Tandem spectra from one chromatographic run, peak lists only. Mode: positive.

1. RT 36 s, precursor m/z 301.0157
223.0559 28
222.0596 8
221.0590 71
220.0476 2
219.0428 14
206.0300 8
205.0317 4
204.0336 18
187.0914 15
186.0899 100
185.1236 2
185.0822 56
184.0749 6
180.0315 2
177.0266 3
170.0702 7
169.0633 7
168.0546 2
160.0860 3
159.0779 5
158.0709 5
157.1314 5
146.0717 2
142.0514 3
136.0609 3
133.0672 3
116.0503 2
115.0525 3
108.0690 30
107.0611 17
106.0549 3

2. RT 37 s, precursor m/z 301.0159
224.0622 2
223.0562 14
222.0616 8
221.0583 59
219.0448 6
206.0302 5
205.0336 3
204.0319 17
187.0938 12
186.0903 100
185.0828 51
184.0739 2
170.0714 3
169.0638 9
168.0551 3
159.0803 4
158.0694 4
146.0713 4
142.0529 2
109.0712 5
108.0689 24
107.0612 15

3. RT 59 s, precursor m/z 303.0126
301.1251 7
245.1311 5
224.0609 9
223.0551 17
222.0640 12
221.0578 56
206.9899 4
206.0287 15
204.0322 14
203.1398 8
201.0645 5
200.1439 5
199.9977 4
199.1048 4
187.0935 19
186.0895 100
185.1646 6
185.0818 48
184.0748 11
173.0904 7
170.0703 7
163.0455 5
160.1226 6
160.0802 6
159.1138 20
159.0792 10
158.0699 9
131.0540 5
130.0652 4
123.0893 8
122.0616 5
120.0818 4
109.0703 7
108.0693 20
107.0606 10
105.0714 5

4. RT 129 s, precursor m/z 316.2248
292.1322 13
288.1477 13
277.8748 13
268.1014 11
249.9711 11
247.0163 12
245.0489 11
219.1137 15
217.0940 17
215.1799 11
193.9693 12
190.8729 13
187.0883 14
177.0237 14
174.1291 13
173.1297 22
172.0605 12
170.0276 12
165.0748 11
163.0197 13
161.0038 14
159.1111 100
155.8798 13
144.0973 15
140.9979 12
134.0889 12
133.0276 11
132.1012 12
129.1065 18
122.0727 11
120.0824 23
118.0847 12
115.9667 13
100.0762 12
96.0803 13
92.0800 12

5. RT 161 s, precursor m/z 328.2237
325.1848 10
313.1328 9
290.0941 8
285.2738 10
282.8842 8
255.9686 9
250.0321 8
244.9091 8
234.8426 9
229.1553 12
224.0432 9
215.1411 25
208.1099 9
201.1269 8
191.8824 9
190.9691 9
189.0621 9
177.1034 8
171.0739 9
170.0609 8
165.0525 9
160.1878 10
154.9987 10
147.0416 23
141.0641 9
136.0741 18
124.0729 12
122.0254 9
121.0852 14
120.0800 100
116.0744 12
114.9970 11
110.1070 10
103.0557 9
97.9737 9
93.0727 8

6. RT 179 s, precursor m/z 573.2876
496.1781 16
491.9366 13
428.2305 13
399.1770 13
365.6882 14
360.1030 14
358.1647 15
350.0128 15
341.1798 13
325.1243 14
325.0526 13
312.2051 16
289.1328 14
281.1454 13
275.1100 21
274.1035 63
273.1272 23
271.1308 14
266.1175 14
240.1023 13
229.1582 14
217.0809 26
216.1023 16
212.0659 14
201.1243 19
189.0856 15
188.1077 29
187.1079 100
185.1579 13
181.0668 19
173.1342 27
159.1091 14
137.0841 13
126.9725 13
108.0478 13
102.0627 13

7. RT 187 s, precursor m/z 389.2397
387.3554 16
387.1534 12
370.2413 12
355.1378 12
320.1602 13
316.1165 12
314.1404 13
311.1740 24
310.1824 16
301.1142 16
298.1696 15
256.1778 15
256.1250 17
250.1342 12
229.1617 15
228.1510 12
223.1313 14
209.0923 12
201.1312 21
195.1177 17
189.1192 19
186.1738 15
174.1302 16
173.1281 100
171.1119 17
161.0018 16
160.1127 13
159.0923 16
157.1326 19
144.1216 13
143.1208 18
136.0765 24
130.0680 15
126.0560 13
116.0720 20
54.9109 17

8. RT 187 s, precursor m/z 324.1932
322.1424 20
315.1841 17
281.1758 16
252.1465 16
239.1364 16
238.9673 16
237.9881 18
230.0207 17
223.0779 16
221.1463 17
214.0973 18
202.0888 21
187.0454 17
182.1026 26
181.0958 100
174.1061 22
165.0655 18
164.0859 16
163.1223 20
163.0871 86
162.0957 18
153.0296 15
148.0520 15
146.0594 26
141.1022 17
137.0075 17
136.0790 37
135.1155 16
135.0931 23
130.0666 24
129.1049 25
128.0388 19
120.0811 56
113.0763 20
109.0627 17
83.0094 15

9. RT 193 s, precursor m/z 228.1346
226.1250 9
209.0736 13
200.0897 46
199.0876 72
188.9725 9
184.9717 10
183.0853 9
182.0813 16
181.9857 10
181.0773 100
180.0688 17
179.0613 9
172.0742 8
169.0394 9
167.0966 8
167.0786 9
164.1955 8
162.0857 11
158.0937 9
157.9920 10
156.0763 8
154.0668 39
151.0200 9
130.0689 8
128.9379 9
127.0569 9
121.9722 9
119.9544 9
117.9361 12
110.9760 9
110.1032 8
110.0755 8
105.9447 9
105.0735 8
100.9375 9
97.9651 8

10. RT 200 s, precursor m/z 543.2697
510.2017 19
497.2867 8
484.1985 7
482.2082 14
440.1649 12
439.1563 14
393.2268 9
382.1584 9
362.1625 10
337.2060 12
336.2031 20
324.1313 22
322.1498 8
318.1800 9
302.0978 9
294.1733 7
288.1787 7
280.1407 20
279.1349 100
265.1320 10
249.1354 8
244.1266 9
239.1090 7
237.1376 7
233.1324 9
229.1559 16
226.0867 9
217.1213 12
215.1333 15
209.1414 9
203.1057 7
188.0747 10
182.0839 12
136.0769 10
129.1036 10
110.0714 18

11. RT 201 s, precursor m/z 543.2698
522.2712 7
511.2010 8
510.1956 14
482.1986 10
440.1558 7
439.1595 28
405.1870 5
393.2293 7
368.1797 5
365.2359 5
337.2083 5
336.2037 16
327.1357 5
324.1324 13
322.1489 7
318.1929 6
306.1223 10
302.0963 6
296.1347 5
286.1345 5
280.1367 22
279.1717 10
279.1354 100
265.1318 5
247.1126 5
244.1326 5
244.0961 5
237.2992 5
229.1548 6
199.1454 5
197.1321 5
195.0875 14
171.1528 5
164.1233 7
138.0654 5
110.0726 51

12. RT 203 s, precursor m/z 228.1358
210.0781 2
209.0718 5
204.0706 2
201.0915 4
200.0908 9
199.0876 58
182.0808 16
181.0775 100
180.0709 7
179.0579 5
168.0801 3
155.0663 11
154.0661 52
153.0965 2
153.0566 6
146.0567 3
145.0650 3
140.0634 2
132.0491 2
130.0652 6
128.0506 5
127.0542 7
126.0453 3

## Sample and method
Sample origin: Homo sapiens
MS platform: maXis
Study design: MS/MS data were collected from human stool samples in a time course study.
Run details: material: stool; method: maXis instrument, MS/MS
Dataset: Human Stool Study from Human Stool
Keywords: Human, Time Course, Stool
